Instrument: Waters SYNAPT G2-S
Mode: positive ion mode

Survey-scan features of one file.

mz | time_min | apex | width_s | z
263.196 | 8.47 | 2.0e3 | 21 | -
249.145 | 8.47 | 2.4e2 | 40 | -
377.203 | 8.55 | 1.7e3 | 20 | -
360.359 | 8.55 | 7.4e2 | 13 | -
383.306 | 8.55 | 5.5e2 | 16 | -
351.189 | 8.55 | 5.4e2 | 16 | -
289.124 | 8.55 | 3.0e2 | 24 | -
339.155 | 8.55 | 2.9e2 | 84 | -
242.923 | 8.55 | 2.5e2 | 16 | -
295.222 | 8.55 | 2.4e2 | 41 | -
313.232 | 8.60 | 1.2e3 | 20 | -
277.177 | 8.60 | 1.1e3 | 28 | -
163.074 | 8.60 | 1.1e3 | 20 | -
105.033 | 8.60 | 9.5e2 | 13 | -
395.234 | 8.60 | 7.0e2 | 36 | -
118.064 | 8.60 | 5.1e2 | 76 | -
117.959 | 8.60 | 4.4e2 | 33 | -
309.200 | 8.60 | 2.9e2 | 16 | -
371.159 | 8.60 | 1.7e2 | 49 | -
421.228 | 8.68 | 1.7e3 | 12 | -
605.378 | 8.68 | 9.1e2 | 20 | -
561.351 | 8.68 | 8.2e2 | 15 | -
473.303 | 8.68 | 7.1e2 | 28 | -
326.375 | 8.68 | 4.8e2 | 41 | -
649.408 | 8.68 | 4.5e2 | 16 | -
399.245 | 8.68 | 3.0e2 | 56 | -
273.092 | 8.68 | 2.9e2 | 52 | -
300.882 | 8.68 | 2.9e2 | 56 | -
311.196 | 8.68 | 2.8e2 | 23 | -
149.022 | 8.74 | 2.0e3 | 16 | -
327.210 | 8.74 | 3.9e2 | 20 | -
277.212 | 8.80 | 1.8e3 | 20 | -
351.154 | 8.80 | 5.7e2 | 20 | -
508.379 | 8.80 | 5.2e2 | 28 | -
329.170 | 8.80 | 3.7e2 | 25 | -
311.124 | 8.80 | 3.5e2 | 112 | -
349.233 | 8.88 | 1.2e3 | 25 | -
199.180 | 8.88 | 7.5e2 | 36 | -
174.089 | 8.88 | 4.3e2 | 128 | -
572.409 | 8.88 | 2.4e2 | 16 | -
